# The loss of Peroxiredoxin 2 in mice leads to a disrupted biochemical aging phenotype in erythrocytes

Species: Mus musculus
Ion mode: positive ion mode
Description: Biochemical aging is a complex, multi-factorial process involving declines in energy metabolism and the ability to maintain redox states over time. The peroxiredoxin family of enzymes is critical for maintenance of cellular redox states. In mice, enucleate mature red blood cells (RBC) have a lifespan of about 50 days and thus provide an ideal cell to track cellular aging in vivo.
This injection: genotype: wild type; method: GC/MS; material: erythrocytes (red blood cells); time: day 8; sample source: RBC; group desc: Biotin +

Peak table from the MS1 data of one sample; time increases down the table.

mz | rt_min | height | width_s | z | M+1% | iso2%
325.1 | 13.96 | 1.3e5 | 6 | - | - | -
190.2 | 13.96 | 6.4e4 | 6 | - | - | -
192.2 | 13.97 | 9.0e4 | 6 | - | - | -
149.2 | 13.97 | 8.9e4 | 4 | 1 | 16 | -
146.7 | 13.97 | 2.3e5 | 1 | - | - | -
265.1 | 13.97 | 1.1e5 | 2 | - | - | -
71.9 | 13.98 | 8.1e4 | 2 | - | - | -
324.9 | 13.98 | 7.8e4 | 2 | - | - | -
205.8 | 13.99 | 1.0e5 | 3 | - | - | -
279.3 | 13.99 | 6.1e4 | 4 | - | - | -
280.6 | 14.00 | 2.2e5 | 3 | - | - | -
197.2 | 14.00 | 7.6e4 | 1 | - | - | -
77.1 | 14.01 | 6.3e4 | 3 | - | - | -
204.3 | 14.01 | 6.2e4 | 1 | - | - | -
146.3 | 14.02 | 1.1e5 | 3 | - | - | -
265.1 | 14.02 | 1.0e5 | 3 | - | - | -
326.1 | 14.02 | 8.2e4 | 1 | - | - | -
96.9 | 14.02 | 8.1e4 | 1 | - | - | -
177.1 | 14.02 | 1.0e5 | 2 | - | - | -
130.9 | 14.02 | 6.0e4 | 2 | - | - | -
415.0 | 14.02 | 6.1e4 | 2 | - | - | -
221.3 | 14.03 | 1.1e5 | 2 | - | - | -
190.0 | 14.04 | 8.3e4 | 3 | - | - | -
343.1 | 14.04 | 1.2e5 | 2 | - | - | -
279.6 | 14.04 | 6.6e4 | 4 | - | - | -
324.7 | 14.05 | 1.3e5 | 2 | - | - | -
340.2 | 14.05 | 9.8e4 | 4 | - | - | -
253.1 | 14.05 | 6.8e4 | 2 | - | - | -
269.1 | 14.06 | 6.9e4 | 1 | - | - | -
249.0 | 14.06 | 6.4e4 | 2 | - | - | -
429.1 | 14.07 | 1.7e5 | 11 | 1 | 28 | 11
299.2 | 14.07 | 1.1e5 | 6 | - | - | -
204.9 | 14.07 | 1.1e5 | 2 | - | - | -
283.5 | 14.07 | 7.2e4 | 2 | - | - | -
357.0 | 14.07 | 6.9e4 | 2 | 1 | 39 | 20
251.1 | 14.08 | 8.9e4 | 2 | - | - | -
205.2 | 14.08 | 1.3e5 | 6 | - | - | -
190.6 | 14.08 | 9.3e4 | 3 | - | - | -
69.1 | 14.08 | 7.7e4 | 3 | - | - | -
280.1 | 14.09 | 1.0e5 | 6 | - | - | -
295.1 | 14.09 | 7.1e4 | 2 | - | - | -
134.7 | 14.09 | 5.9e4 | 2 | - | - | -
57.1 | 14.09 | 6.5e4 | 3 | - | - | -
325.1 | 14.10 | 1.4e5 | 4 | - | - | -
81.2 | 14.10 | 6.2e4 | 3 | - | - | -
96.1 | 14.10 | 1.7e5 | 5 | - | - | -
220.7 | 14.10 | 7.7e4 | 2 | - | - | -
116.9 | 14.10 | 7.4e4 | 5 | - | - | -
324.6 | 14.10 | 6.4e4 | 2 | - | - | -
327.2 | 14.11 | 1.5e5 | 4 | - | - | -
135.2 | 14.11 | 1.3e5 | 4 | - | - | -
132.4 | 14.11 | 8.7e4 | 2 | - | - | -
204.3 | 14.11 | 8.2e4 | 2 | - | - | -
210.1 | 14.11 | 6.4e4 | 3 | - | - | -
102.7 | 14.11 | 7.0e4 | 2 | - | - | -
265.2 | 14.12 | 9.8e4 | 4 | - | - | -
95.1 | 14.12 | 9.6e4 | 3 | - | - | -
278.8 | 14.12 | 6.9e4 | 2 | - | - | -
280.6 | 14.13 | 1.8e5 | 2 | - | - | -
251.1 | 14.13 | 6.7e4 | 1 | - | - | -
55.1 | 14.14 | 9.0e4 | 1 | - | - | -
266.4 | 14.14 | 7.8e4 | 2 | - | - | -
357.0 | 14.14 | 7.3e4 | 1 | - | - | -
340.5 | 14.15 | 2.0e5 | 1 | - | - | -
205.0 | 14.15 | 1.0e5 | 4 | - | - | -
119.0 | 14.15 | 9.6e4 | 1 | - | - | -
239.0 | 14.15 | 6.8e4 | 3 | 1 | 25 | -
204.0 | 14.15 | 6.0e4 | 2 | - | - | -
264.8 | 14.15 | 8.5e4 | 2 | - | - | -
146.2 | 14.15 | 7.6e4 | 6 | - | - | -
197.3 | 14.15 | 6.0e4 | 4 | - | - | -
430.0 | 14.15 | 6.9e4 | 2 | - | - | -
179.1 | 14.16 | 6.5e4 | 3 | - | - | -
130.7 | 14.16 | 6.4e4 | 3 | - | - | -
267.1 | 14.16 | 1.6e5 | 3 | - | - | -
190.2 | 14.16 | 7.1e4 | 2 | - | - | -
93.0 | 14.16 | 6.8e4 | 1 | - | - | -
194.1 | 14.17 | 7.9e4 | 6 | - | - | -
417.1 | 14.17 | 6.0e4 | 2 | - | - | -
325.9 | 14.18 | 8.7e4 | 3 | - | - | -
76.6 | 14.18 | 6.9e4 | 2 | - | - | -
416.1 | 14.19 | 6.1e4 | 2 | - | - | -
145.2 | 14.20 | 7.3e4 | 2 | - | - | -
177.3 | 14.20 | 6.2e4 | 2 | - | - | -
314.2 | 14.20 | 7.7e4 | 2 | - | - | -
204.6 | 14.20 | 7.1e4 | 2 | - | - | -
119.2 | 14.21 | 8.8e4 | 1 | - | - | -
176.6 | 14.21 | 6.3e4 | 2 | - | - | -
115.2 | 14.22 | 6.4e4 | 1 | - | - | -
148.0 | 14.22 | 1.4e5 | 3 | - | - | -
343.1 | 14.22 | 1.1e5 | 4 | - | - | -
299.4 | 14.23 | 9.6e4 | 2 | - | - | -
222.2 | 14.23 | 6.9e4 | 1 | - | - | -
252.2 | 14.23 | 6.1e4 | 1 | - | - | -
220.8 | 14.24 | 1.1e5 | 2 | - | - | -
190.4 | 14.24 | 7.5e4 | 2 | - | - | -
415.0 | 14.24 | 7.4e4 | 8 | - | - | -
71.1 | 14.24 | 6.2e4 | 1 | - | - | -
298.7 | 14.24 | 6.4e4 | 3 | - | - | -
399.1 | 14.24 | 7.2e4 | 1 | - | - | -
280.0 | 14.25 | 1.0e5 | 4 | - | - | -
326.4 | 14.25 | 8.7e4 | 3 | - | - | -
55.1 | 14.25 | 8.5e4 | 7 | - | - | -
204.3 | 14.25 | 7.2e4 | 1 | - | - | -
249.1 | 14.25 | 9.9e4 | 4 | - | - | -
71.6 | 14.25 | 8.2e4 | 3 | - | - | -
295.1 | 14.25 | 8.0e4 | 2 | - | - | -
203.6 | 14.25 | 6.8e4 | 3 | - | - | -
356.2 | 14.26 | 8.6e4 | 2 | - | - | -
95.1 | 14.26 | 7.2e4 | 3 | - | - | -
81.2 | 14.26 | 6.7e4 | 1 | - | - | -
329.1 | 14.26 | 6.4e4 | 1 | - | - | -
134.1 | 14.26 | 6.2e4 | 3 | - | - | -
266.2 | 14.27 | 9.1e4 | 2 | - | - | -
57.1 | 14.27 | 6.1e4 | 4 | - | - | -
96.9 | 14.27 | 9.7e4 | 3 | - | - | -
75.0 | 14.27 | 2.3e5 | 6 | - | - | -
205.9 | 14.27 | 1.9e5 | 2 | - | - | -
205.1 | 14.28 | 1.6e5 | 4 | - | - | -
269.0 | 14.28 | 6.9e4 | 2 | - | - | -
95.7 | 14.28 | 9.7e4 | 2 | - | - | -
194.2 | 14.28 | 8.7e4 | 3 | - | - | -
251.0 | 14.28 | 7.8e4 | 3 | - | - | -
431.1 | 14.28 | 6.5e4 | 1 | - | - | -
149.1 | 14.29 | 1.2e5 | 2 | 1 | 17 | -
133.0 | 14.29 | 2.1e5 | 17 | - | - | -
117.1 | 14.29 | 1.1e5 | 1 | - | - | -
55.3 | 14.29 | 6.7e4 | 2 | - | - | -
299.1 | 14.29 | 1.2e5 | 11 | - | - | -
197.2 | 14.29 | 7.5e4 | 5 | - | - | -
77.1 | 14.29 | 6.1e4 | 1 | - | - | -
146.1 | 14.30 | 7.3e4 | 2 | - | - | -
253.1 | 14.30 | 6.6e4 | 6 | - | - | -
69.2 | 14.30 | 6.5e4 | 2 | - | - | -
239.2 | 14.30 | 6.1e4 | 1 | - | - | -
266.7 | 14.30 | 1.2e5 | 1 | - | - | -
204.2 | 14.30 | 6.5e4 | 1 | - | - | -
325.1 | 14.31 | 2.0e5 | 2 | - | - | -
190.3 | 14.31 | 8.5e4 | 2 | - | - | -
133.7 | 14.31 | 7.8e4 | 1 | - | - | -
197.4 | 14.31 | 7.0e4 | 1 | - | - | -
267.1 | 14.32 | 2.3e5 | 14 | - | - | -
145.7 | 14.32 | 6.8e4 | 2 | - | - | -
220.1 | 14.32 | 6.4e4 | 5 | - | - | -
325.4 | 14.32 | 8.1e4 | 1 | - | - | -
72.1 | 14.33 | 1.4e5 | 4 | - | - | -
220.5 | 14.33 | 8.9e4 | 2 | - | - | -
280.3 | 14.33 | 1.3e5 | 5 | - | - | -
328.0 | 14.33 | 7.4e4 | 1 | - | - | -
295.1 | 14.33 | 7.2e4 | 2 | - | - | -
89.0 | 14.34 | 9.8e4 | 1 | - | - | -
264.8 | 14.34 | 8.2e4 | 3 | - | - | -
134.2 | 14.34 | 7.8e4 | 2 | - | - | -
340.2 | 14.34 | 1.0e5 | 4 | - | - | -
55.2 | 14.34 | 8.3e4 | 3 | - | - | -
121.3 | 14.34 | 6.3e4 | 1 | - | - | -
269.0 | 14.35 | 8.6e4 | 1 | - | - | -
279.5 | 14.35 | 8.1e4 | 2 | - | - | -
356.1 | 14.35 | 8.0e4 | 3 | - | - | -
117.0 | 14.35 | 7.8e4 | 2 | - | - | -
163.1 | 14.35 | 7.7e4 | 1 | - | - | -
204.0 | 14.35 | 6.8e4 | 1 | - | - | -
268.1 | 14.36 | 8.8e4 | 1 | - | - | -
81.2 | 14.36 | 7.7e4 | 1 | - | - | -
131.2 | 14.36 | 7.5e4 | 2 | - | - | -
69.2 | 14.37 | 6.5e4 | 3 | - | - | -
265.1 | 14.37 | 1.6e5 | 9 | - | - | -
429.8 | 14.37 | 9.7e4 | 3 | - | - | -
401.0 | 14.37 | 7.4e4 | 6 | - | - | -
266.2 | 14.37 | 8.4e4 | 3 | - | - | -
57.2 | 14.37 | 6.0e4 | 4 | - | - | -
71.9 | 14.38 | 1.5e5 | 2 | - | - | -
250.0 | 14.38 | 6.0e4 | 6 | - | - | -
284.3 | 14.39 | 7.3e4 | 1 | - | - | -
315.1 | 14.39 | 6.8e4 | 3 | - | - | -
249.0 | 14.39 | 1.2e5 | 1 | - | - | -
269.2 | 14.39 | 9.7e4 | 2 | - | - | -
339.9 | 14.39 | 8.9e4 | 8 | - | - | -
194.1 | 14.40 | 8.0e4 | 1 | - | - | -
219.1 | 14.40 | 7.3e4 | 4 | - | - | -
96.9 | 14.40 | 7.4e4 | 4 | - | - | -
223.1 | 14.40 | 7.3e4 | 1 | - | - | -
430.1 | 14.41 | 1.2e5 | 1 | - | - | -
95.2 | 14.41 | 1.1e5 | 2 | - | - | -
149.1 | 14.41 | 1.1e5 | 7 | 1 | 19 | 23
162.7 | 14.41 | 7.6e4 | 1 | - | - | -
134.2 | 14.41 | 8.7e4 | 2 | - | - | -
204.5 | 14.41 | 7.2e4 | 2 | - | - | -
339.2 | 14.41 | 6.6e4 | 2 | - | - | -
220.1 | 14.41 | 6.1e4 | 1 | - | - | -
417.3 | 14.42 | 8.8e4 | 2 | - | - | -
163.1 | 14.42 | 7.5e4 | 2 | - | - | -
87.0 | 14.42 | 7.0e4 | 4 | - | - | -
67.1 | 14.42 | 6.3e4 | 3 | - | - | -
91.0 | 14.42 | 7.5e4 | 1 | - | - | -
279.8 | 14.42 | 7.3e4 | 7 | - | - | -
103.0 | 14.42 | 6.7e4 | 3 | - | - | -
264.8 | 14.43 | 1.3e5 | 6 | - | - | -
401.1 | 14.43 | 1.0e5 | 3 | - | - | -
239.1 | 14.43 | 6.3e4 | 1 | - | - | -
